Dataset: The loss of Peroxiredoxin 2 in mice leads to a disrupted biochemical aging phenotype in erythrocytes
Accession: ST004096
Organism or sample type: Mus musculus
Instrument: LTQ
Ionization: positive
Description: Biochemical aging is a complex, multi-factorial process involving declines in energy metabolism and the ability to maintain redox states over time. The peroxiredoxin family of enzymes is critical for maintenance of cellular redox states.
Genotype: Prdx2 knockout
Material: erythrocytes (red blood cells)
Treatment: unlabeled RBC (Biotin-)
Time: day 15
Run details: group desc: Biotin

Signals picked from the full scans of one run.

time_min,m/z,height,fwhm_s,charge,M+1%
0.64,664.6,1.1e5,3,1,23
0.64,580.6,1.0e5,3,-,-
0.64,243.0,9.5e4,5,-,-
0.65,213.1,9.6e4,1,1,20
0.65,104.1,7.3e6,1,1,6
0.65,175.1,1.5e6,1,1,8
0.65,252.9,1.5e5,2,1,21
0.65,198.2,1.4e5,1,-,-
0.65,156.1,9.7e4,1,-,-
0.66,134.1,1.2e6,1,1,7
0.66,164.0,2.3e5,1,-,-
0.66,133.2,2.2e5,1,-,-
0.66,147.1,1.9e6,1,-,-
0.66,126.1,1.5e5,1,-,-
0.67,226.1,5.5e5,1,1,9
0.67,210.1,2.7e5,1,-,-
0.67,184.1,1.3e5,2,-,-
0.67,120.2,1.2e5,3,-,-
0.67,99.2,9.5e4,3,-,-
0.68,285.9,1.3e6,3,1,8
0.68,148.1,4.8e5,3,1,9
0.68,162.1,1.6e6,2,1,10
0.68,472.7,1.7e5,2,1,11
0.68,201.2,1.2e5,3,-,-
0.69,170.1,1.0e6,2,-,-
0.69,357.0,5.8e5,2,1,16
0.69,205.1,4.0e5,4,-,-
0.69,202.0,3.6e5,3,1,14
0.69,374.8,3.4e5,2,1,11
0.69,152.1,3.2e5,3,-,-
0.69,339.1,2.6e5,2,1,21
0.69,356.1,2.3e5,2,-,-
0.69,187.9,1.6e5,3,-,-
0.69,220.0,1.4e5,3,1,23
0.70,118.1,1.7e6,2,1,8
0.70,169.2,2.8e5,3,-,-
0.70,176.1,2.2e5,2,1,12
0.70,373.9,1.2e5,2,-,-
0.71,181.1,9.7e4,7,-,-
0.72,146.1,9.0e5,2,-,-
